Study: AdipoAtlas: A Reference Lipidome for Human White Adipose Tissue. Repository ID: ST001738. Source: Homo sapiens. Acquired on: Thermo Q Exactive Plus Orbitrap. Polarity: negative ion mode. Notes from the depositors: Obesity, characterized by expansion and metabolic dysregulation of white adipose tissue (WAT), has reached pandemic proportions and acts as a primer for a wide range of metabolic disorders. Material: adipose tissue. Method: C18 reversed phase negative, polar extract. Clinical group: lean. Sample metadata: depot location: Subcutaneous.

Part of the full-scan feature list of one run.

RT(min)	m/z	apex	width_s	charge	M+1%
0.99	647.860	1.5e5	5	-	-
0.99	275.075	1.4e5	7	-	-
0.99	203.019	1.4e5	7	-	-
0.99	146.983	1.2e5	8	-	-
0.99	212.963	1.2e5	14	-	-
0.99	826.854	1.2e5	8	-	-
0.99	164.896	1.1e5	4	-	-
0.99	976.764	1.1e5	7	-	-
0.99	187.022	1.0e5	7	-	-
0.99	211.018	1.0e5	8	-	-
0.99	1054.780	9.9e4	9	-	-
0.99	335.061	9.1e4	8	-	-
0.99	113.025	8.9e4	8	-	-
0.99	1122.767	8.5e4	6	-	-
0.99	400.909	8.2e4	6	-	-
0.99	673.875	8.0e4	5	-	-
0.99	407.153	7.9e4	5	-	-
0.99	889.826	7.5e4	9	-	-
0.99	948.783	7.2e4	6	-	-
0.99	380.956	7.0e4	5	-	-
0.99	811.810	6.9e4	6	-	-
0.99	374.221	6.9e4	11	-	-
0.99	894.841	6.6e4	9	-	-
0.99	199.823	6.3e4	5	-	-
0.99	152.083	6.2e4	12	-	-
0.99	264.934	6.0e4	7	-	-
0.99	131.950	4.9e4	6	-	-
0.99	962.828	4.8e4	8	-	-
0.99	216.891	4.6e4	3	-	-
0.99	198.895	4.4e4	4	-	-
0.99	672.859	4.3e4	13	-	-
0.99	403.048	4.3e4	4	-	-
1.00	251.114	3.8e5	10	-	-
1.00	112.988	3.3e5	4	-	-
1.00	226.995	3.2e5	11	-	-
1.00	137.035	2.9e5	10	-	-
1.00	119.035	1.6e5	11	-	-
1.00	319.101	1.5e5	7	-	-
1.00	112.946	1.3e5	10	-	-
1.00	243.062	9.8e4	6	-	-
